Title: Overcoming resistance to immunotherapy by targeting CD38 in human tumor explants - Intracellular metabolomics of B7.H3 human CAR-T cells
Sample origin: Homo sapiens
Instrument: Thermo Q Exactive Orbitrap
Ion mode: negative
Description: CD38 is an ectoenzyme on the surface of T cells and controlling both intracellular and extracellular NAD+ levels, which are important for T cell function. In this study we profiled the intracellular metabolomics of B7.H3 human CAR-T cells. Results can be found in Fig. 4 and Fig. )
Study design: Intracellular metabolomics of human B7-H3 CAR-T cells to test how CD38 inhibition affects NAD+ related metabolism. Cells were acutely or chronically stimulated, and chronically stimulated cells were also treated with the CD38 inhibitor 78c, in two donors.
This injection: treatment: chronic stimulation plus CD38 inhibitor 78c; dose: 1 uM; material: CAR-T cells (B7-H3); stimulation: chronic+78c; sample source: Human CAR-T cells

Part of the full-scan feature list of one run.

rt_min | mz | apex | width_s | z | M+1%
3.17 | 138.067 | 3.2e5 | 9 | - | -
3.17 | 178.062 | 3.1e5 | 5 | - | -
3.17 | 242.104 | 3.1e5 | 8 | - | -
3.17 | 164.083 | 3.0e5 | 6 | - | -
3.17 | 241.084 | 3.0e5 | 6 | - | -
3.17 | 116.025 | 2.9e5 | 7 | - | -
3.17 | 199.062 | 2.9e5 | 5 | - | -
3.17 | 205.073 | 2.8e5 | 7 | - | -
3.17 | 176.083 | 2.7e5 | 5 | - | -
3.17 | 240.089 | 2.6e5 | 9 | - | -
3.17 | 169.052 | 2.5e5 | 5 | - | -
3.17 | 257.115 | 2.5e5 | 5 | - | -
3.17 | 188.057 | 2.5e5 | 7 | - | -
3.17 | 229.084 | 2.4e5 | 7 | - | -
3.17 | 215.093 | 2.4e5 | 5 | - | -
3.17 | 227.104 | 2.4e5 | 26 | - | -
3.17 | 191.057 | 2.3e5 | 6 | - | -
3.17 | 108.057 | 2.3e5 | 6 | - | -
3.17 | 375.031 | 2.3e5 | 15 | - | -
3.17 | 264.099 | 2.3e5 | 6 | - | -
3.17 | 226.073 | 2.2e5 | 5 | - | -
3.17 | 199.073 | 2.2e5 | 7 | - | -
3.17 | 266.115 | 2.2e5 | 7 | - | -
3.17 | 192.078 | 2.1e5 | 6 | - | -
3.17 | 249.089 | 1.9e5 | 11 | - | -
3.17 | 253.084 | 1.9e5 | 7 | - | -
3.19 | 209.057 | 1.3e6 | 34 | 1 | 10
3.19 | 154.014 | 4.5e5 | 15 | - | -
3.19 | 114.936 | 3.5e5 | 14 | - | -
3.19 | 107.934 | 1.8e5 | 16 | - | -
3.21 | 198.041 | 3.6e5 | 19 | - | -
3.21 | 105.936 | 3.5e5 | 14 | - | -
3.21 | 285.025 | 1.8e5 | 13 | - | -
3.21 | 116.934 | 1.6e5 | 15 | - | -
3.23 | 130.931 | 3.3e5 | 15 | - | -
3.23 | 125.900 | 2.8e5 | 14 | - | -
3.23 | 132.868 | 2.4e5 | 19 | - | -
3.23 | 186.113 | 2.2e5 | 32 | - | -
3.23 | 176.021 | 2.1e5 | 14 | - | -
3.25 | 123.902 | 7.0e5 | 20 | - | -
